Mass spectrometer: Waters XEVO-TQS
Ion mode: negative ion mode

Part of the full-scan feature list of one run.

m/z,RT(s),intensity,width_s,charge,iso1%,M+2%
232.809,412,2.1e7,67,-,-,-
232.681,412,2.1e7,80,-,-,-
232.874,412,2.0e7,73,-,-,-
232.745,412,2.0e7,43,-,-,-
232.617,412,1.9e7,71,-,-,-
233.002,412,1.9e7,47,-,-,-
232.489,412,1.8e7,73,-,-,-
233.066,412,1.8e7,41,-,-,-
234.666,412,1.5e7,43,-,-,-
136.691,412,1.3e7,104,-,-,-
231.017,412,1.1e7,63,-,-,-
234.282,412,1.1e7,31,-,-,-
137.139,412,9.5e6,104,-,-,-
230.440,412,9.4e6,69,-,-,-
230.376,412,8.9e6,59,-,-,-
159.617,412,8.4e6,27,-,-,-
230.248,412,7.5e6,55,-,-,-
159.809,412,7.3e6,104,-,-,-
234.218,412,6.5e6,51,-,-,-
159.681,412,6.2e6,75,-,-,-
236.523,412,5.8e6,33,-,-,-
236.587,412,5.7e6,69,-,-,-
134.258,412,4.7e6,8,-,-,-
135.090,414,2.9e7,80,-,-,-
133.105,414,2.4e7,90,-,-,-
136.563,414,1.4e7,51,-,-,-
137.204,414,8.6e6,82,-,-,-
230.312,414,7.9e6,71,-,-,-
132.273,414,7.3e6,65,-,-,-
159.745,414,6.6e6,63,-,-,-
212.703,416,4.9e6,14,-,-,-
524.199,418,1.4e7,10,-,-,-
524.519,418,1.4e7,6,-,-,-
524.006,418,1.3e7,6,-,-,-
524.070,418,1.2e7,8,-,-,-
524.134,418,9.8e6,8,-,-,-
159.937,418,7.6e6,82,-,-,-
249.906,420,1.4e7,12,-,-,-
249.714,420,1.4e7,16,-,-,-
249.970,420,1.4e7,12,-,-,-
249.778,420,1.4e7,16,-,-,-
250.034,420,1.3e7,12,-,-,-
255.861,420,6.9e6,31,-,-,-
352.931,420,6.6e6,16,-,-,-
255.989,420,6.2e6,80,-,-,-
224.293,420,4.3e6,33,-,-,-
255.797,422,6.6e6,45,-,-,-
312.913,422,6.0e6,47,-,-,-
256.053,422,5.4e6,12,-,-,-
249.586,422,5.0e6,41,-,-,-
136.435,424,1.4e7,102,-,-,-
230.760,424,1.2e7,73,-,-,-
235.115,424,1.0e7,29,-,-,-
230.953,424,9.9e6,73,-,-,-
255.477,424,7.1e6,31,-,-,-
312.657,424,6.2e6,35,-,-,-
159.617,424,6.0e6,33,-,-,-
566.325,426,2.9e7,8,-,-,-
566.261,426,2.6e7,8,-,-,-
566.197,426,2.5e7,8,-,-,-
566.389,426,2.5e7,8,-,-,-
566.005,426,2.4e7,8,-,-,-
566.069,426,2.3e7,10,-,-,-
566.453,426,2.2e7,10,-,-,-
565.877,426,2.0e7,8,-,-,-
566.517,426,2.0e7,10,-,-,-
566.645,426,2.0e7,8,-,-,-
566.773,426,1.7e7,10,-,-,-
132.337,426,1.5e7,69,-,-,-
136.947,426,1.4e7,86,-,-,-
566.709,426,1.3e7,10,-,-,-
230.568,426,1.0e7,69,-,-,-
159.553,426,6.9e6,77,-,-,-
160.001,426,6.8e6,63,-,-,-
235.179,426,6.3e6,22,-,-,-
236.780,426,5.3e6,18,-,-,-
236.844,426,5.3e6,20,-,-,-
160.193,426,4.0e6,35,-,-,-
133.297,428,8.5e6,57,-,-,-
834.758,428,4.6e6,16,-,-,-
134.258,428,4.6e6,14,-,-,-
327.064,428,3.9e6,18,-,-,-
232.553,430,1.6e7,29,-,-,-
231.081,430,7.9e6,77,-,-,-
231.145,430,6.8e6,69,-,-,-
236.908,430,5.3e6,16,-,-,-
310.480,430,4.5e6,29,-,-,-
61.699,432,4.1e6,14,-,-,-
61.827,432,4.0e6,12,-,-,-
313.105,434,5.2e6,29,-,-,-
62.083,434,4.1e6,16,-,-,-
313.041,436,7.1e6,35,-,-,-
247.281,436,4.3e6,18,-,-,-
313.233,438,5.7e6,37,-,-,-
313.169,438,5.6e6,22,-,-,-
326.871,438,3.8e6,18,-,-,-
312.849,440,5.3e6,18,-,-,-
255.349,445,8.1e6,10,-,-,-
277.504,449,3.2e7,6,-,-,-
276.736,449,2.9e7,10,-,-,-
255.413,449,7.1e6,77,-,-,-
835.590,449,4.2e6,12,-,-,-
226.726,451,1.8e7,8,-,-,-
226.918,451,1.8e7,16,-,-,-
227.110,451,1.7e7,10,-,-,-
227.175,451,1.6e7,12,-,-,-
227.239,451,1.2e7,12,-,-,-
834.438,453,7.6e6,47,-,-,-
157.312,455,7.1e6,49,-,-,-
297.610,455,6.3e6,57,-,-,-
767.987,455,5.1e6,14,-,-,-
135.346,459,7.3e6,39,-,-,-
339.869,459,5.6e6,12,-,-,-
834.118,461,6.2e6,39,-,-,-
835.078,465,6.8e6,14,-,-,-
767.859,467,5.8e6,20,-,-,-
225.189,469,8.2e6,51,-,-,-
834.566,469,7.7e6,43,-,-,-
249.586,469,6.9e6,18,-,-,-
224.293,471,7.8e6,16,-,-,-
834.694,471,6.6e6,59,-,-,-
834.054,471,6.2e6,45,-,-,-
157.824,473,2.5e7,94,-,-,-
156.095,473,2.3e7,80,-,-,-
157.952,473,2.2e7,112,-,-,-
158.016,473,2.1e7,96,-,-,-
157.760,473,1.9e7,104,-,-,-
157.696,473,1.9e7,110,-,-,-
158.272,473,8.3e6,49,-,-,-
226.342,473,6.9e6,31,-,-,-
810.816,473,6.3e6,12,-,-,-
778.358,475,6.6e6,41,-,-,-
835.142,475,5.9e6,20,-,-,-
178.508,477,3.0e7,77,-,-,-
179.340,477,1.0e7,55,-,-,-
212.959,479,1.1e7,53,-,-,-
250.098,479,8.8e6,16,-,-,-
213.279,479,7.6e6,20,-,-,-
778.422,479,7.6e6,27,-,-,-
806.590,479,7.1e6,10,-,-,-
810.944,479,6.6e6,20,-,-,-
803.838,479,6.3e6,29,-,-,-
212.703,481,9.2e6,53,-,-,-
778.678,481,6.6e6,27,-,-,-
213.023,483,1.3e7,29,-,-,-
311.697,485,3.3e7,8,-,-,-
339.677,485,3.3e7,10,-,-,-
326.103,485,3.2e7,8,-,-,-
325.911,485,3.1e7,12,-,-,-
326.295,485,3.0e7,10,-,-,-
311.761,485,2.9e7,10,-,-,-
325.975,485,2.9e7,8,-,-,-
326.231,485,2.9e7,8,-,-,-
324.566,485,2.8e7,8,-,-,-
326.359,485,2.6e7,10,-,-,-
326.167,485,2.6e7,10,-,-,-
311.825,485,2.6e7,10,-,-,-
311.889,485,2.6e7,10,-,-,-
326.423,485,2.5e7,8,-,-,-
339.741,485,2.5e7,10,-,-,-
296.649,485,2.5e7,10,-,-,-
311.953,485,2.4e7,8,-,-,-
326.487,485,2.3e7,10,-,-,-
312.401,485,2.3e7,8,-,-,-
340.189,485,2.2e7,12,-,-,-
312.273,485,2.2e7,8,-,-,-
297.546,485,2.2e7,12,-,-,-
312.017,485,2.2e7,8,-,-,-
340.446,485,1.9e7,10,-,-,-
312.465,485,1.9e7,8,-,-,-
340.061,485,1.9e7,12,-,-,-
310.544,485,1.8e7,8,-,-,-
312.337,485,1.8e7,8,-,-,-
180.429,485,1.7e7,43,-,-,-
247.473,485,1.5e7,43,-,-,-
312.593,485,1.3e7,12,-,-,-
809.983,485,8.6e6,31,-,-,-
179.148,487,3.1e7,65,-,-,-
403.321,487,2.4e7,6,-,-,-
156.031,487,2.4e7,98,-,-,-
155.647,487,2.3e7,92,-,-,-
155.583,487,2.2e7,84,-,-,-
403.193,487,2.2e7,14,-,-,-
155.967,487,2.1e7,141,-,-,-
155.454,487,1.9e7,73,-,-,-
180.941,487,1.9e7,65,-,-,-
156.223,487,1.5e7,49,-,-,-
179.276,487,1.5e7,45,-,-,-
157.440,487,1.5e7,100,-,-,-
181.197,487,1.4e7,55,-,-,-
212.895,487,1.2e7,41,-,-,-
155.326,487,1.1e7,57,-,-,-
213.215,487,9.8e6,39,-,-,-
180.301,487,8.1e6,35,-,-,-
248.241,487,7.9e6,31,-,-,-
178.956,489,3.4e7,120,-,-,-
178.572,489,3.3e7,80,-,-,-
155.711,489,2.7e7,86,-,-,-
155.775,489,2.7e7,94,-,-,-
179.212,489,2.5e7,80,-,-,-
178.444,489,2.5e7,96,-,-,-
155.518,489,2.3e7,82,-,-,-
155.903,489,2.3e7,112,-,-,-
155.839,489,2.2e7,131,-,-,-
180.557,489,2.1e7,51,-,-,-
178.380,489,2.1e7,88,-,-,-
181.005,489,2.1e7,69,-,-,-
181.069,489,2.0e7,55,-,-,-
157.888,489,2.0e7,143,-,-,-
247.665,489,2.0e7,41,-,-,-
157.632,489,2.0e7,106,-,-,-
156.159,489,1.8e7,71,-,-,-
247.793,489,1.8e7,41,-,-,-
247.601,489,1.7e7,53,-,-,-
247.729,489,1.6e7,61,-,-,-
247.537,489,1.6e7,41,-,-,-
155.390,489,1.6e7,92,-,-,-
247.921,489,1.6e7,51,-,-,-
247.985,489,1.6e7,45,-,-,-
157.504,489,1.6e7,84,-,-,-
474.709,489,1.5e7,12,-,-,-
247.281,489,1.4e7,29,-,-,-
248.113,489,1.4e7,45,-,-,-
247.345,489,1.4e7,39,-,-,-
248.177,489,1.2e7,37,-,-,-
158.208,489,1.2e7,88,-,-,-
180.685,491,2.2e7,57,-,-,-
180.813,491,2.1e7,55,-,-,-
180.621,491,2.1e7,55,-,-,-
180.749,491,2.0e7,73,-,-,-
180.877,491,2.0e7,57,-,-,-
247.857,491,1.8e7,41,-,-,-
158.080,491,1.7e7,118,-,-,-
180.493,491,1.6e7,51,-,-,-
181.133,491,1.5e7,61,-,-,-
247.409,491,1.5e7,43,-,-,-
180.365,491,1.2e7,47,-,-,-
249.650,491,8.6e6,39,-,-,-
179.084,493,3.3e7,73,-,-,-
248.049,493,1.7e7,49,-,-,-
474.837,496,3.4e7,14,-,-,-
521.702,496,3.4e7,10,-,-,-
520.869,496,3.4e7,12,-,-,-
475.669,496,2.9e7,14,-,-,-
475.733,496,2.9e7,14,-,-,-
475.797,496,2.8e7,14,-,-,-
521.766,496,2.7e7,6,-,-,-
475.861,496,2.6e7,12,-,-,-
474.772,496,2.3e7,12,-,-,-
475.925,496,2.2e7,12,-,-,-
476.117,496,2.1e7,10,-,-,-
476.373,496,1.8e7,12,-,-,-
475.989,496,1.7e7,12,-,-,-
476.053,496,1.7e7,12,-,-,-
476.309,496,1.6e7,12,-,-,-
178.316,496,1.4e7,65,-,-,-
224.613,500,2.4e7,18,-,-,-
806.014,500,1.9e7,24,-,-,-
224.741,500,1.9e7,47,-,-,-
224.549,500,1.9e7,20,-,-,-
224.485,500,1.8e7,18,-,-,-
224.869,500,1.8e7,49,-,-,-
225.061,500,1.8e7,18,-,-,-
224.421,500,1.7e7,18,-,-,-
226.790,500,1.7e7,20,-,-,-
224.997,500,1.6e7,20,-,-,-
716.580,500,1.5e7,8,-,-,-
810.303,500,1.4e7,27,-,-,-
225.125,500,1.4e7,20,-,-,-
226.470,500,1.3e7,18,-,-,-
810.559,500,1.3e7,22,-,-,-
766.835,502,3.3e7,27,-,-,-
805.694,502,3.2e7,33,-,-,-
766.963,502,3.2e7,24,-,-,-
767.283,502,3.1e7,29,-,-,-
767.347,502,3.0e7,27,-,-,-
767.219,502,3.0e7,27,-,-,-
766.899,502,2.9e7,37,-,-,-
767.603,502,2.4e7,29,-,-,-
805.886,502,2.3e7,29,-,-,-
767.731,502,2.3e7,20,-,-,-
767.667,502,2.3e7,20,-,-,-
801.917,502,1.8e7,24,-,-,-
716.324,502,1.7e7,12,-,-,-
716.452,502,1.6e7,8,-,-,-
810.431,502,1.6e7,22,-,-,-
716.260,502,1.6e7,12,-,-,-
716.516,502,1.5e7,8,-,-,-
778.422,502,1.5e7,16,-,-,-
806.526,502,1.3e7,14,-,-,-
778.358,502,1.3e7,12,-,-,-
810.367,502,1.3e7,24,-,-,-
716.644,502,1.3e7,10,-,-,-
716.132,502,1.3e7,10,-,-,-
767.091,504,3.2e7,24,-,-,-
803.261,504,3.1e7,33,-,-,-
805.758,504,3.1e7,31,-,-,-
803.197,504,3.1e7,31,-,-,-
803.005,504,2.8e7,35,-,-,-
767.411,504,2.8e7,29,-,-,-
803.517,504,2.5e7,37,-,-,-
803.838,504,2.3e7,24,-,-,-
806.078,504,1.9e7,18,-,-,-
806.142,504,1.8e7,35,-,-,-
806.270,504,1.8e7,29,-,-,-
806.206,504,1.7e7,16,-,-,-
212.767,504,1.4e7,29,-,-,-
802.877,506,3.3e7,33,-,-,-
767.155,506,3.3e7,29,-,-,-
766.003,506,3.2e7,29,-,-,-
803.902,506,3.2e7,35,-,-,-
767.027,506,3.1e7,24,-,-,-
803.069,506,3.1e7,33,-,-,-
767.475,506,2.9e7,24,-,-,-
803.325,506,2.9e7,37,-,-,-
803.389,506,2.9e7,35,-,-,-
801.981,506,2.8e7,33,-,-,-
803.581,506,2.6e7,35,-,-,-
847.242,506,2.5e7,53,-,-,-
767.539,506,2.4e7,22,-,-,-
805.822,506,2.3e7,43,-,-,-
803.646,506,2.2e7,35,-,-,-
805.950,506,2.1e7,18,-,-,-
848.074,506,2.0e7,31,-,-,-
803.709,506,1.9e7,31,-,-,-
848.010,506,1.9e7,41,-,-,-
834.630,506,1.9e7,14,-,-,-
794.491,506,1.8e7,20,-,-,-
834.566,506,1.8e7,12,-,-,-
834.502,506,1.7e7,14,-,-,-
767.923,506,1.7e7,16,-,-,-
767.859,506,1.7e7,22,-,-,-
768.051,506,1.6e7,18,-,-,-
768.307,506,1.6e7,16,-,-,-
806.334,506,1.5e7,29,-,-,-
794.683,506,1.4e7,10,-,-,-
806.462,506,1.4e7,27,-,-,-
832.454,508,3.3e7,35,-,-,-
459.087,508,3.3e7,14,-,-,-
459.535,508,3.2e7,10,-,-,-
458.895,508,3.1e7,10,-,-,-
832.582,508,3.0e7,29,-,-,-
765.939,508,3.0e7,27,-,-,-
802.941,508,2.9e7,33,-,-,-
458.959,508,2.9e7,14,-,-,-
459.599,508,2.8e7,10,-,-,-
803.453,508,2.8e7,33,-,-,-
832.710,508,2.5e7,35,-,-,-
832.774,508,2.2e7,45,-,-,-
803.773,508,2.1e7,31,-,-,-
848.266,508,1.9e7,49,-,-,-
765.875,508,1.8e7,24,-,-,-
833.990,508,1.7e7,14,-,-,-
794.107,508,1.7e7,24,-,-,-
767.795,508,1.7e7,22,-,-,-
848.650,508,1.7e7,22,-,-,-
768.115,508,1.7e7,18,-,-,-
794.427,508,1.6e7,24,-,-,-
821.378,510,3.4e7,22,-,-,-
820.994,510,3.2e7,24,-,-,-
821.122,510,3.2e7,24,-,-,-
821.058,510,3.2e7,16,-,-,-
820.866,510,3.1e7,8,-,-,-
847.434,510,3.1e7,47,-,-,-
820.930,510,3.1e7,12,-,-,-
821.186,510,3.0e7,31,-,-,-
832.646,510,2.9e7,31,-,-,-
821.571,510,2.9e7,24,-,-,-
821.507,510,2.8e7,35,-,-,-
847.178,510,2.4e7,45,-,-,-
821.699,510,2.1e7,16,-,-,-
848.202,510,2.0e7,51,-,-,-
847.818,510,1.8e7,53,-,-,-
846.986,510,1.8e7,35,-,-,-
847.946,510,1.8e7,31,-,-,-
848.586,510,1.7e7,22,-,-,-
768.243,510,1.7e7,20,-,-,-
743.724,512,3.2e7,18,-,-,-
821.442,512,3.0e7,33,-,-,-
821.314,512,2.9e7,22,-,-,-
847.306,512,2.7e7,41,-,-,-
743.852,512,2.6e7,22,-,-,-
821.250,512,2.6e7,27,-,-,-
744.429,512,2.6e7,22,-,-,-
224.613,512,2.5e7,8,-,-,-
224.805,512,2.3e7,33,-,-,-
821.635,512,2.2e7,24,-,-,-
822.147,512,2.1e7,24,-,-,-
848.330,512,2.1e7,47,-,-,-
741.868,512,2.1e7,20,-,-,-
744.493,512,2.1e7,27,-,-,-
224.677,512,2.0e7,33,-,-,-
794.299,512,1.9e7,16,-,-,-
794.235,512,1.9e7,22,-,-,-
795.515,512,1.9e7,14,-,-,-
822.083,512,1.8e7,20,-,-,-
847.882,512,1.8e7,47,-,-,-
822.403,512,1.8e7,39,-,-,-
744.557,512,1.8e7,27,-,-,-
821.955,512,1.7e7,12,-,-,-
